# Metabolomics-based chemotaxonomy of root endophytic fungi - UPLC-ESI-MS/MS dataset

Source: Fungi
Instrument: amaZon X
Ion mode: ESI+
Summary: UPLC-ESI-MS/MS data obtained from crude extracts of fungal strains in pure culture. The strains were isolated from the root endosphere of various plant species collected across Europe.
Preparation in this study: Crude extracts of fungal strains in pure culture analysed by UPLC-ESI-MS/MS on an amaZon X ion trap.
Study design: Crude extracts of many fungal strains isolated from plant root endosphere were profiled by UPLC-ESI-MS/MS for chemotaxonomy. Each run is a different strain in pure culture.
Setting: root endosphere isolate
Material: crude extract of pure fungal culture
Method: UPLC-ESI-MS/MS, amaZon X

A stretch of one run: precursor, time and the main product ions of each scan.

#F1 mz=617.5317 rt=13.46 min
274.0533 / 21
344.2717 / 22
345.1766 / 27
361.2113 / 69
365.1162 / 44
393.0703 / 32
499.3076 / 27
517.2725 / 21
558.2710 / 23
575.3251 / 20
580.7365 / 24
581.3708 / 27
586.2171 / 26
598.1632 / 60
599.2499 / 100
600.1736 / 26
601.2256 / 88
608.8344 / 34

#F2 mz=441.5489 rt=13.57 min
147.1420 / 39
149.0682 / 83
159.0568 / 40
161.0870 / 41
163.0807 / 43
173.1587 / 37
175.0698 / 45
177.1315 / 39
215.1283 / 100
235.1205 / 69
241.1305 / 77
243.1911 / 35
257.2035 / 34
287.1747 / 63
299.2097 / 33
339.3159 / 33
405.3295 / 52
423.3367 / 96

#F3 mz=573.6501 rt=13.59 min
393.0792 / 33
411.3378 / 44
431.2615 / 28
455.3701 / 36
456.4221 / 26
501.3855 / 31
513.2440 / 28
535.2268 / 32
536.3517 / 100
537.3728 / 71
538.4626 / 25
539.3002 / 35
544.2616 / 26
554.2406 / 33
555.3898 / 50
556.2666 / 59
557.3514 / 76
564.1812 / 32

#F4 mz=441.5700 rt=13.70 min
189.0717 / 17
197.1131 / 18
207.2302 / 30
241.9908 / 16
247.1011 / 14
261.0946 / 20
287.2389 / 18
309.3708 / 15
331.1718 / 51
345.2104 / 100
346.2095 / 24
380.4018 / 20
381.3391 / 33
395.0089 / 17
422.1183 / 32
422.4063 / 49
423.2977 / 77
424.2549 / 56

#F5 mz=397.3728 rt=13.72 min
147.0977 / 21
159.0574 / 29
201.1057 / 30
215.1326 / 21
227.1204 / 18
241.1219 / 28
251.1341 / 22
255.1447 / 39
269.1535 / 42
283.2344 / 28
293.1856 / 20
297.2170 / 32
311.2111 / 82
312.1208 / 34
313.2823 / 19
377.3122 / 100
378.2740 / 31
379.3172 / 21

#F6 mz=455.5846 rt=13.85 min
172.2093 / 3
173.1399 / 5
184.2040 / 4
185.1502 / 4
200.1854 / 10
231.1639 / 3
244.1991 / 9
245.2286 / 3
260.9329 / 5
283.2625 / 5
300.1234 / 3
311.3164 / 11
312.3324 / 50
313.3502 / 100
314.3354 / 10
421.3512 / 5
437.2971 / 3
438.2130 / 18

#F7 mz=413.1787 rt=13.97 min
170.8922 / 10
188.9110 / 7
218.9725 / 2
228.1776 / 2
281.0844 / 5
283.2720 / 3
285.1200 / 3
301.1112 / 100
302.0933 / 20
343.3344 / 5
375.3308 / 3
379.3029 / 2
393.3113 / 5
396.3981 / 6

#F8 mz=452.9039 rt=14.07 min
172.1718 / 8
184.2136 / 5
310.3760 / 11
312.3600 / 100
313.3174 / 23
314.3217 / 2

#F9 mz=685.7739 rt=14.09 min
211.0531 / 23
394.1470 / 22
396.3344 / 24
404.2093 / 22
585.3519 / 35
612.2487 / 26
612.4344 / 59
613.4127 / 100
617.5476 / 27
648.5346 / 23
649.4380 / 35
650.2785 / 22
651.5340 / 27
666.3519 / 46
668.3297 / 20
669.5535 / 22
682.4605 / 27
683.3188 / 41

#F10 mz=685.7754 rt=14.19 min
241.1133 / 33
277.2097 / 42
310.2407 / 48
397.0843 / 54
463.1274 / 55
485.2719 / 75
618.4595 / 44
618.9606 / 28
639.4783 / 86
643.1467 / 38
648.1182 / 54
649.2720 / 27
649.4967 / 29
651.3946 / 82
667.3655 / 42
668.3342 / 37
670.4595 / 100
682.7100 / 70

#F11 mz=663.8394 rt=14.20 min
495.2562 / 26
496.2702 / 17
497.2588 / 5
551.3051 / 83
552.2603 / 40
553.2609 / 5
607.3170 / 100
608.2855 / 34
609.3262 / 2

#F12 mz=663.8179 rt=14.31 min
495.2471 / 19
496.2406 / 16
497.2673 / 3
549.2604 / 3
551.2931 / 80
552.3163 / 32
553.2489 / 8
593.3752 / 2
607.3148 / 100
608.2948 / 34
609.2676 / 3

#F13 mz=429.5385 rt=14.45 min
159.0799 / 10
175.1165 / 16
185.1029 / 9
187.0873 / 9
199.1745 / 9
211.1072 / 8
229.1367 / 8
239.1534 / 10
253.1460 / 13
271.1945 / 11
281.1719 / 9
295.1509 / 10
309.2145 / 9
311.3155 / 14
393.3288 / 67
394.3068 / 18
411.3315 / 100
412.3420 / 26

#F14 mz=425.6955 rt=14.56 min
150.1160 / 33
184.0250 / 34
200.1161 / 33
256.1823 / 42
258.7513 / 41
283.2406 / 50
287.3032 / 40
291.2094 / 29
321.2103 / 30
343.1172 / 47
347.2406 / 40
352.2405 / 39
365.2092 / 30
371.1470 / 37
406.3461 / 32
407.0587 / 100
407.7898 / 29
409.3946 / 35

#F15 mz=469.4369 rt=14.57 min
129.1157 / 38
212.0782 / 64
214.2146 / 100
239.1697 / 28
270.2418 / 74
311.1080 / 55
312.1444 / 60
357.0202 / 33
383.1165 / 30
411.3724 / 59
426.3344 / 35
433.3399 / 38
440.3967 / 31
445.1839 / 27
448.3046 / 31
450.8912 / 65
451.2345 / 91
452.5334 / 53

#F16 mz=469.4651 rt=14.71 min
186.1689 / 14
214.2062 / 100
215.2124 / 7
282.9783 / 8
283.1627 / 7
300.2193 / 38
311.1803 / 7
312.0753 / 15
324.2927 / 11
355.0552 / 9
356.0322 / 9
401.2234 / 25
409.2391 / 13
413.2031 / 30
433.4506 / 7
451.0651 / 15
451.3488 / 8
452.3485 / 26

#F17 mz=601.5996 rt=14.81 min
313.1124 / 8
349.1456 / 100
350.2056 / 17
358.0843 / 5
429.2841 / 6
459.2617 / 14
460.2652 / 12
467.2015 / 8
517.2386 / 14
531.4111 / 6
532.3130 / 10
545.4327 / 10
582.2115 / 14
583.3246 / 13
584.3578 / 10
585.2689 / 7
592.3969 / 5
599.2603 / 5

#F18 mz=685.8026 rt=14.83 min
429.1415 / 24
455.1156 / 31
511.1469 / 25
513.3245 / 46
585.4238 / 27
586.4611 / 34
615.3437 / 53
615.5158 / 39
616.2141 / 31
619.2691 / 29
640.4060 / 32
642.4266 / 28
649.3864 / 71
651.4249 / 100
659.6467 / 38
666.3484 / 46
668.3466 / 31
683.2391 / 35

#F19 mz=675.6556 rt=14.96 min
218.1342 / 19
284.9649 / 22
336.0940 / 55
389.0984 / 100
390.0270 / 21
406.3529 / 26
419.1386 / 49
420.1716 / 23
463.2313 / 19
504.7096 / 18
516.2532 / 17
541.2255 / 96
541.3815 / 23
542.2794 / 37
563.2356 / 35
657.3285 / 41
657.5886 / 18
659.5176 / 21

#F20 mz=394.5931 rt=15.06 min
134.1058 / 100
135.0218 / 8
252.1492 / 4
268.1205 / 5
282.1293 / 9
308.1797 / 4
322.2005 / 31
323.2340 / 50
324.2441 / 5

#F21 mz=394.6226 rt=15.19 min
117.0804 / 4
134.0689 / 100
135.1159 / 9
251.2514 / 3
268.1383 / 10
282.1262 / 7
302.3052 / 3
308.3344 / 3
309.2162 / 4
311.0948 / 5
322.2258 / 29
323.1975 / 41
324.2435 / 5
335.2693 / 3
336.2746 / 7
337.1756 / 5
346.6765 / 4
377.2171 / 9

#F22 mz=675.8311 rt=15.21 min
263.0588 / 16
285.0402 / 9
321.0529 / 9
323.3342 / 5
337.3066 / 5
350.2544 / 6
402.9592 / 6
407.3400 / 7
408.2181 / 8
419.0873 / 64
420.1381 / 11
530.3033 / 10
541.2637 / 100
543.3918 / 11
549.1826 / 10
563.2556 / 15
639.3351 / 8
674.3045 / 7

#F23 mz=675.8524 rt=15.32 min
336.1675 / 70
337.2117 / 13
350.2520 / 35
419.1173 / 47
420.1588 / 13
449.3120 / 22
463.2477 / 22
541.3093 / 100
542.3027 / 17
549.2517 / 18
550.2042 / 24
563.1987 / 61
564.2194 / 26
605.8091 / 12
637.4673 / 15
638.4293 / 12
639.4083 / 12
640.4586 / 11

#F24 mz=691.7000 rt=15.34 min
336.0620 / 36
350.2296 / 45
351.1357 / 29
432.9907 / 25
435.1828 / 49
463.2575 / 28
479.2641 / 33
489.3062 / 44
519.3995 / 39
549.5404 / 34
551.4252 / 59
556.6868 / 30
563.2337 / 100
564.3348 / 38
577.1838 / 43
645.4111 / 31
672.3984 / 30
673.2498 / 25

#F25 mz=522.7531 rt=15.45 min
268.2746 / 3
270.2836 / 66
271.2929 / 13
296.3047 / 7
297.2648 / 3
298.3280 / 100
299.2926 / 19
305.1461 / 2
355.0432 / 3
371.4153 / 2
463.1670 / 3
464.3037 / 2
471.3778 / 2
505.7663 / 4
506.3536 / 3

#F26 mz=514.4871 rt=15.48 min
240.2736 / 23
241.2939 / 3
256.1979 / 4
283.2977 / 4
298.0574 / 3
387.1328 / 9
395.0996 / 5
397.2372 / 4
422.5047 / 100
423.4604 / 22
423.7112 / 3
425.2440 / 4
444.8020 / 3
446.9882 / 8
455.2807 / 3
495.0345 / 3
495.3157 / 6
497.2361 / 3

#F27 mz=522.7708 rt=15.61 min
252.1971 / 3
268.3049 / 4
270.2917 / 78
271.3004 / 11
287.2691 / 3
296.2934 / 6
298.3155 / 100
299.3594 / 33
349.1549 / 3
365.0642 / 4
377.3149 / 8
449.2520 / 3
465.4444 / 3
474.1468 / 3
476.2670 / 3
504.3591 / 3
505.4863 / 2
506.7606 / 2

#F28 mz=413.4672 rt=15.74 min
159.1361 / 5
217.1299 / 9
240.2352 / 14
241.1109 / 11
261.2249 / 18
273.1976 / 7
283.1349 / 7
297.2482 / 6
301.0891 / 8
344.2834 / 5
355.1127 / 9
356.2352 / 6
394.2878 / 22
394.9898 / 9
395.3328 / 100
396.3915 / 75
397.2621 / 5
405.8032 / 6

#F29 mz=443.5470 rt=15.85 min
186.1142 / 16
261.0773 / 100
265.0218 / 12
273.0976 / 12
307.7112 / 27
308.6777 / 23
311.2039 / 28
323.1460 / 12
345.1486 / 20
386.1780 / 16
387.2557 / 12
410.0530 / 11
410.7324 / 26
414.3467 / 12
424.2099 / 15
425.3152 / 42
426.4514 / 12
427.2203 / 29

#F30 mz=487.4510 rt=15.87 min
172.1845 / 20
199.0952 / 14
305.0963 / 100
331.2723 / 12
352.8953 / 17
367.1075 / 22
408.2101 / 16
415.2816 / 16
427.2270 / 23
431.2809 / 15
440.3110 / 14
443.2549 / 20
453.3139 / 24
467.7422 / 20
468.3779 / 43
470.2311 / 44
471.2474 / 13
485.5244 / 13

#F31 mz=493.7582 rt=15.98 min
269.0921 / 16
381.2369 / 100
382.2395 / 28
383.2179 / 3

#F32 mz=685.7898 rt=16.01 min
331.2289 / 31
362.2245 / 35
489.1787 / 32
537.3974 / 29
547.4604 / 26
587.5409 / 26
600.3031 / 29
615.6117 / 27
617.4777 / 41
638.5398 / 42
639.6353 / 27
640.3677 / 39
665.5356 / 33
666.2996 / 42
666.8663 / 27
668.3093 / 27
669.3483 / 40
683.3401 / 100

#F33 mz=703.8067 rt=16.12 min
263.1310 / 21
285.1082 / 16
303.1158 / 5
419.1500 / 81
420.0383 / 12
428.9625 / 5
435.3651 / 14
479.0845 / 5
498.6803 / 6
499.4232 / 12
525.2388 / 6
563.9592 / 6
569.3484 / 100
570.3163 / 54
592.3655 / 4
639.2405 / 6
657.9914 / 6
685.4105 / 6

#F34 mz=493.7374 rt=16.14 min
226.1779 / 5
269.0593 / 13
311.1285 / 5
321.2092 / 9
326.8297 / 11
344.0844 / 5
380.1785 / 5
381.2271 / 100
382.2056 / 35
433.2066 / 5
434.2112 / 5
448.1003 / 7
449.3371 / 5
450.7097 / 6
474.3277 / 14
475.2434 / 10
476.1781 / 8
477.2078 / 5

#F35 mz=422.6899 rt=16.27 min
120.1118 / 2
134.1040 / 19
148.1087 / 14
176.1074 / 2
296.2399 / 4
322.1629 / 10
323.1595 / 4
336.2465 / 100
337.2395 / 39
338.2585 / 6
350.2241 / 12
351.2470 / 10

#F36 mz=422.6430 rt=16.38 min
134.0834 / 12
148.0971 / 12
162.1330 / 3
296.1659 / 3
322.2172 / 9
323.2598 / 7
336.2490 / 100
337.2512 / 27
338.2660 / 5
350.2896 / 11
351.2270 / 8
364.2462 / 6

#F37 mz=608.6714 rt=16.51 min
325.0117 / 51
335.0842 / 57
354.1782 / 42
355.0558 / 100
371.1470 / 43
374.2624 / 27
450.1470 / 32
453.3666 / 30
495.1160 / 35
519.3467 / 36
522.3030 / 37
529.9548 / 45
531.3030 / 32
550.4594 / 28
552.3967 / 31
555.0217 / 32
590.3446 / 50
593.3981 / 42

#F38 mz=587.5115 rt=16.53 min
248.8655 / 2
283.1200 / 3
300.1821 / 2
335.1466 / 15
337.1507 / 3
352.8434 / 3
474.2586 / 49
475.2575 / 25
476.3102 / 8
529.5009 / 2
530.3213 / 100
531.3364 / 33
532.2733 / 6
533.4280 / 4
543.2831 / 4
569.4240 / 2

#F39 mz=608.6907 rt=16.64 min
281.1782 / 22
284.9149 / 33
325.1135 / 32
353.0179 / 26
355.0085 / 100
356.3558 / 28
374.3499 / 28
421.2719 / 32
469.1781 / 22
472.7670 / 26
503.2360 / 22
530.5845 / 29
550.1774 / 38
561.0677 / 27
589.3884 / 38
590.1691 / 23
590.4128 / 49
591.2930 / 47

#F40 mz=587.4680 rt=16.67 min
331.1780 / 12
336.1937 / 10
393.2447 / 25
415.0627 / 16
437.0843 / 19
474.3073 / 53
475.3033 / 32
491.1792 / 15
499.4907 / 13
514.5132 / 10
523.1780 / 16
529.2127 / 12
530.2954 / 100
531.2428 / 17
543.2948 / 12
569.2517 / 27
570.2302 / 16
571.0654 / 11

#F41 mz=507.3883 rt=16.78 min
195.0379 / 58
251.1965 / 29
256.9908 / 16
284.1557 / 18
293.1783 / 18
299.1441 / 41
300.0203 / 26
339.1612 / 23
349.0648 / 100
350.1127 / 20
381.0585 / 16
381.2569 / 18
463.1632 / 17
478.5072 / 18
488.3136 / 27
489.3186 / 65
490.5026 / 24
491.2733 / 33

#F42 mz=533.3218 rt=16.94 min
190.9725 / 3
195.0260 / 11
223.0847 / 5
250.9816 / 8
303.0789 / 5
339.2043 / 4
349.1429 / 20
362.3967 / 6
362.7794 / 3
430.2459 / 3
472.3997 / 4
485.2164 / 4
495.1873 / 4
504.3931 / 4
515.4383 / 6
515.8365 / 4
516.4182 / 4
531.3663 / 100

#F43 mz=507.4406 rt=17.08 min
214.9595 / 32
243.0628 / 57
259.0532 / 41
299.0848 / 71
300.2256 / 73
324.2152 / 31
336.9959 / 34
349.0988 / 43
350.1096 / 100
351.1758 / 44
373.1514 / 48
381.1345 / 99
421.2074 / 51
422.1238 / 33
449.0660 / 33
449.4007 / 32
489.2331 / 97
491.3856 / 29

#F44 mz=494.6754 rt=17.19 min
199.1013 / 4
242.2323 / 12
270.2560 / 100
271.3144 / 17
283.1032 / 11
287.0667 / 4
298.3312 / 26
326.8223 / 4
327.0813 / 7
381.4078 / 4
425.0594 / 5
431.2713 / 3
435.0497 / 4
447.3432 / 8
449.3355 / 5
476.1873 / 8
477.2718 / 5
478.5350 / 3

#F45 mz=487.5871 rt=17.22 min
236.1725 / 25
305.0297 / 100
305.2234 / 45
306.1154 / 25
352.7664 / 30
371.1414 / 45
375.1080 / 27
376.3276 / 68
383.2407 / 30
400.3055 / 29
415.2259 / 34
420.6771 / 33
431.3078 / 28
433.2949 / 26
443.1515 / 34
468.1731 / 30
470.3586 / 47
479.2407 / 36

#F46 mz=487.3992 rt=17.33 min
207.0217 / 12
244.2663 / 10
287.1245 / 8
305.1027 / 100
306.0059 / 23
317.1064 / 12
358.3656 / 7
371.0224 / 15
372.1466 / 8
407.2409 / 9
419.1781 / 10
420.9430 / 10
428.3054 / 9
441.0919 / 10
468.2008 / 15
469.1804 / 10
470.3004 / 30
471.1458 / 9

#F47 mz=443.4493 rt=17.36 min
186.0811 / 50
226.1467 / 18
226.9036 / 20
240.2763 / 17
241.1540 / 17
259.1011 / 42
261.0141 / 100
262.0696 / 26
308.7018 / 16
308.8794 / 16
309.2946 / 39
310.2728 / 20
323.1177 / 27
340.1510 / 17
396.1012 / 19
399.2184 / 39
424.1390 / 30
426.1889 / 29

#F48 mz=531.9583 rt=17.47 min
195.0555 / 88
226.8680 / 39
251.0520 / 30
280.0843 / 13
305.0796 / 14
337.3917 / 13
339.2401 / 19
343.2178 / 15
349.1658 / 63
359.2485 / 12
362.7768 / 100
363.8151 / 17
379.1097 / 15
430.1921 / 28
451.2298 / 11
512.3522 / 18
513.1490 / 13
513.4505 / 12

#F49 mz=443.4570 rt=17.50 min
133.1063 / 33
186.1152 / 31
206.8204 / 40
261.0965 / 100
262.1123 / 33
275.8385 / 67
311.2862 / 47
325.3985 / 36
344.2221 / 31
353.1164 / 23
374.2333 / 37
375.0033 / 33
410.7198 / 33
414.2149 / 39
415.1974 / 24
423.4209 / 30
424.3729 / 28
427.2263 / 27

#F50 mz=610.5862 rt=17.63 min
268.9454 / 13
269.9213 / 2
270.9242 / 5
284.9398 / 7
355.0047 / 100
356.0270 / 28
357.0236 / 11
371.1132 / 2

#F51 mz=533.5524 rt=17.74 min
195.0308 / 100
196.0713 / 6
197.1308 / 5
251.0434 / 67
252.0816 / 8
339.3500 / 27
340.2711 / 7
351.3655 / 4
361.2208 / 16
362.1735 / 8
430.0854 / 9
446.0544 / 5
463.7787 / 5
467.0848 / 5
514.4083 / 4
516.5845 / 4
517.0803 / 5
531.3457 / 7

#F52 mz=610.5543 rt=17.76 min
268.9022 / 14
269.9200 / 5
270.9597 / 4
283.2836 / 3
284.9412 / 9
285.8959 / 2
339.2587 / 2
355.0292 / 100
356.0095 / 32
357.0180 / 10
564.4678 / 2
565.6181 / 2
590.6874 / 2

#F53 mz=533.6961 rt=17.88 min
195.0114 / 100
251.0552 / 24
318.2280 / 10
339.2612 / 20
361.1523 / 8
423.2106 / 12
488.4022 / 7
497.9492 / 11
503.0399 / 8
504.8347 / 11
509.2632 / 10
510.7294 / 11
512.8019 / 13
513.5016 / 8
514.6093 / 8
515.0559 / 8
516.3521 / 12
518.7007 / 8

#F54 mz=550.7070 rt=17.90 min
237.2050 / 5
282.2440 / 14
294.2690 / 100
295.1475 / 14
296.2359 / 7
298.3261 / 97
299.3515 / 22
300.2590 / 18
301.1871 / 7
411.2429 / 9
441.0901 / 7
486.5233 / 5
504.0486 / 6
510.0117 / 6
526.1368 / 7
527.8295 / 13
532.5736 / 15
533.1305 / 10

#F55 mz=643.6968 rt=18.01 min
283.2074 / 20
305.1296 / 18
339.2264 / 28
361.2241 / 100
511.3317 / 16
530.8970 / 11
559.3036 / 11
581.3031 / 10
597.6343 / 13
603.5577 / 14
605.3347 / 13
614.4316 / 15
615.5843 / 12
624.8223 / 25
625.1673 / 12
625.4602 / 12
634.0806 / 14
641.3553 / 14

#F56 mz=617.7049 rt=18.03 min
283.2239 / 18
301.1973 / 55
305.2549 / 20
339.2831 / 56
360.1565 / 21
361.2565 / 100
488.0403 / 23
517.5668 / 32
570.2899 / 17
596.6754 / 17
598.4818 / 20
599.3066 / 19
600.2626 / 20
600.9569 / 16
601.5347 / 19
608.4058 / 19
609.6469 / 19
615.3345 / 19

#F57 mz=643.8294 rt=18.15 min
284.3209 / 12
305.1409 / 39
339.2967 / 53
351.0844 / 11
361.2321 / 100
362.2534 / 29
508.2678 / 23
514.5858 / 19
523.5067 / 18
593.0220 / 13
599.2404 / 16
612.1362 / 17
619.6649 / 17
621.3593 / 18
622.0383 / 14
625.6367 / 16
626.2631 / 14
632.6468 / 17

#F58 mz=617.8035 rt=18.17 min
301.2766 / 78
313.2732 / 51
339.2694 / 38
361.1904 / 61
480.1209 / 50
489.0845 / 52
490.2296 / 32
511.0862 / 32
563.4450 / 36
584.4595 / 31
597.6552 / 45
597.9730 / 100
598.3959 / 96
599.0809 / 42
601.4330 / 32
607.7479 / 31
607.9304 / 46
608.9678 / 33

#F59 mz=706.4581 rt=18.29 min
398.2800 / 23
560.3312 / 100
561.3018 / 37
562.3767 / 4
563.5005 / 7
564.4497 / 5
565.5132 / 19
566.6494 / 5
647.7399 / 5
654.4597 / 4
658.9846 / 4
661.8860 / 6
671.0219 / 4
680.7406 / 5
681.7769 / 4
692.3657 / 5
695.8970 / 4
704.3806 / 6

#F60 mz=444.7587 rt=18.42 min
299.0333 / 24
310.1617 / 43
344.8768 / 81
345.8326 / 100
346.8556 / 30
364.0905 / 44
364.7489 / 61
365.6836 / 39
367.3177 / 45
367.7777 / 21
368.2604 / 37
369.0805 / 28
396.9523 / 38
398.0489 / 68
398.6771 / 23
399.1394 / 74
400.0842 / 24
427.6935 / 21

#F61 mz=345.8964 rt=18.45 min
171.9883 / 8
189.9723 / 7
199.8806 / 27
244.9132 / 100
245.8817 / 20
263.2091 / 8
264.9284 / 6
282.7780 / 8
284.1814 / 5
287.3477 / 6
288.2096 / 6
301.0167 / 10
317.0073 / 28
318.0110 / 22
327.3232 / 6
327.7234 / 7
328.1175 / 9
341.7718 / 6

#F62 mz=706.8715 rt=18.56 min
398.3258 / 23
399.3197 / 11
560.3248 / 100
561.3596 / 35
564.5183 / 6
565.4353 / 13
566.4700 / 5
618.5531 / 5
630.0912 / 5
648.8738 / 5
652.2103 / 5
659.3176 / 4
660.7849 / 11
673.5843 / 8
675.4402 / 12
683.4297 / 7
687.6787 / 10
693.4326 / 6

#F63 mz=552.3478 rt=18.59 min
294.2935 / 35
361.8180 / 100
453.2843 / 23
490.7129 / 24
492.5864 / 23
493.4350 / 24
495.0574 / 34
495.4070 / 30
495.8690 / 27
496.3398 / 20
506.1033 / 20
506.8839 / 34
519.6094 / 28
522.0513 / 56
524.0300 / 23
532.9783 / 26
534.1578 / 64
544.0305 / 29

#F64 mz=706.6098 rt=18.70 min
398.3027 / 41
399.3137 / 7
560.3337 / 100
561.3065 / 28
562.3752 / 9
564.4900 / 11
565.4694 / 16
606.4669 / 8
606.9086 / 9
647.3266 / 7
650.3673 / 8
679.7407 / 12
687.8882 / 7
688.8349 / 14
691.8525 / 8
694.0283 / 8
694.6691 / 12
695.9908 / 11

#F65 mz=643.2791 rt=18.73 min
550.8723 / 77
552.9551 / 48
572.1513 / 40
574.1175 / 24
576.1089 / 25
593.1920 / 29
596.1528 / 25
596.8090 / 24
597.2725 / 25
597.7196 / 40
600.0893 / 26
618.8962 / 63
624.4866 / 29
624.9250 / 35
627.8356 / 27
632.6395 / 31
635.5167 / 47
643.2734 / 100

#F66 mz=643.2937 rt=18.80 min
339.2100 / 32
431.4628 / 49
518.0820 / 44
550.9667 / 100
551.8331 / 44
552.9124 / 44
570.4044 / 55
573.7098 / 38
596.4839 / 34
596.9050 / 49
597.8593 / 29
598.8904 / 58
599.2811 / 41
624.3937 / 32
626.0916 / 34
629.8682 / 45
634.5532 / 60
638.9525 / 44

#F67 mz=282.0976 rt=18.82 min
111.0241 / 27
135.0618 / 12
137.1065 / 11
149.1005 / 19
155.0491 / 29
191.0865 / 17
195.0527 / 12
207.2092 / 11
245.1615 / 25
247.1987 / 100
248.2698 / 14
257.8557 / 18
259.8345 / 11
262.2650 / 13
262.7581 / 28
263.2547 / 15
265.1754 / 52
265.3241 / 15

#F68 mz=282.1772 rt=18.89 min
109.0800 / 30
114.0677 / 25
135.1120 / 34
149.0631 / 17
155.1474 / 16
163.1024 / 52
167.2093 / 21
177.1400 / 24
184.1077 / 29
235.0877 / 20
247.2010 / 66
248.2033 / 29
259.8203 / 20
260.7638 / 21
263.1602 / 37
264.1382 / 24
264.7314 / 44
265.2566 / 100

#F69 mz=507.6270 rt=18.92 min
427.6508 / 20
429.0759 / 15
430.1692 / 21
431.1223 / 16
431.6751 / 21
435.1481 / 15
446.7317 / 16
460.8487 / 27
461.9825 / 14
464.3955 / 14
471.1644 / 14
471.4727 / 15
472.0938 / 15
473.0674 / 18
479.4972 / 19
489.2331 / 100
490.1949 / 39
495.1461 / 27

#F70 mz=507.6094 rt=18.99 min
426.6575 / 12
427.7784 / 12
428.9653 / 18
429.2964 / 19
430.2429 / 18
430.7321 / 13
431.2189 / 11
438.9181 / 12
443.0846 / 16
459.8442 / 13
460.8444 / 21
471.8021 / 11
489.1845 / 100
489.9400 / 19
490.2041 / 16
491.2065 / 13
498.1443 / 16
498.4323 / 23

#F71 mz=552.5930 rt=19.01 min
359.8920 / 12
361.8628 / 100
362.8855 / 10
476.5419 / 13
490.5144 / 12
491.4857 / 11
493.2704 / 15
494.4402 / 10
495.1148 / 10
495.4642 / 10
496.9192 / 10
505.0251 / 14
523.0582 / 11
523.4959 / 15
523.9418 / 10
533.8949 / 13
534.2745 / 16
539.5853 / 12

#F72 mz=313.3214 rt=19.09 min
109.1068 / 67
112.8991 / 44
121.0753 / 35
123.1286 / 49
125.1354 / 31
126.1460 / 36
132.0842 / 58
150.0457 / 72
164.0532 / 35
191.0842 / 39
219.1468 / 60
220.1468 / 32
237.2222 / 100
238.1468 / 47
239.2351 / 84
254.1322 / 75
257.2751 / 81
258.1772 / 39

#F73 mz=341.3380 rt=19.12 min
108.9947 / 29
111.1369 / 63
121.0514 / 44
123.0217 / 40
137.1363 / 54
140.8972 / 41
153.0513 / 18
164.9592 / 18
185.0838 / 32
249.1779 / 23
265.2335 / 56
280.9284 / 33
285.2292 / 100
295.0220 / 19
313.8031 / 47
319.8346 / 47
322.2896 / 58
323.2401 / 30

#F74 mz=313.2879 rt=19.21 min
109.1183 / 100
117.0561 / 32
123.1114 / 28
125.0240 / 19
135.1544 / 14
136.9300 / 41
157.9106 / 32
165.0926 / 33
172.1779 / 16
187.1158 / 25
213.1470 / 14
221.0998 / 20
222.1780 / 18
238.9712 / 28
239.2785 / 17
257.1219 / 23
258.3030 / 36
261.0840 / 16

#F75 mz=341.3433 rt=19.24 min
109.1224 / 100
123.0215 / 25
125.0248 / 46
137.1460 / 90
201.1780 / 63
205.1783 / 35
215.2093 / 32
223.0846 / 54
263.8656 / 78
282.8967 / 46
285.1431 / 49
285.3188 / 67
295.8967 / 49
297.9911 / 27
312.2423 / 41
319.7407 / 58
328.9302 / 34
329.9096 / 28

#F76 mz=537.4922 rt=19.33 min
328.3669 / 42
328.7761 / 64
344.9279 / 32
347.7720 / 27
417.0843 / 29
437.2679 / 45
437.8972 / 48
452.0811 / 23
466.0215 / 43
494.0216 / 42
508.2094 / 49
510.7005 / 26
515.4916 / 45
516.9282 / 100
521.6952 / 25
528.8658 / 53
529.6782 / 55
534.6787 / 33
